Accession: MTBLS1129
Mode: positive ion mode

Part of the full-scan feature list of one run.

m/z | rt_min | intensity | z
562.013 | 4.12 | 1.2e5 | -
682.030 | 4.12 | 1.2e5 | -
573.352 | 4.12 | 1.1e5 | -
685.201 | 4.12 | 1.1e5 | -
676.190 | 4.12 | 1.0e5 | -
571.533 | 4.12 | 9.9e4 | -
691.629 | 4.12 | 9.3e4 | -
850.757 | 4.12 | 9.2e4 | -
690.837 | 4.12 | 9.0e4 | -
557.318 | 4.12 | 8.3e4 | -
556.024 | 4.12 | 8.3e4 | -
684.996 | 4.12 | 8.1e4 | -
604.868 | 4.12 | 8.1e4 | -
855.025 | 4.12 | 7.9e4 | -
626.883 | 4.12 | 7.5e4 | -
850.503 | 4.12 | 7.5e4 | -
450.276 | 4.12 | 7.0e4 | -
459.277 | 4.12 | 6.9e4 | -
573.828 | 4.12 | 6.9e4 | -
155.099 | 4.12 | 6.8e4 | -
680.593 | 4.12 | 6.7e4 | -
577.333 | 4.12 | 6.5e4 | -
845.259 | 4.12 | 6.3e4 | -
833.995 | 4.12 | 5.9e4 | 2
714.935 | 4.12 | 5.9e4 | -
684.797 | 4.12 | 5.1e4 | -
652.733 | 4.12 | 4.8e4 | -
406.250 | 4.12 | 4.7e4 | -
221.638 | 4.12 | 4.6e4 | -
860.271 | 4.13 | 1.3e5 | 2
697.625 | 4.13 | 1.2e5 | -
576.856 | 4.13 | 1.2e5 | 3
701.233 | 4.13 | 1.2e5 | -
700.243 | 4.13 | 1.1e5 | -
577.022 | 4.13 | 1.1e5 | -
697.219 | 4.13 | 1.0e5 | -
576.040 | 4.13 | 1.0e5 | -
576.195 | 4.13 | 1.0e5 | -
567.683 | 4.13 | 1.0e5 | -
574.183 | 4.13 | 9.8e4 | -
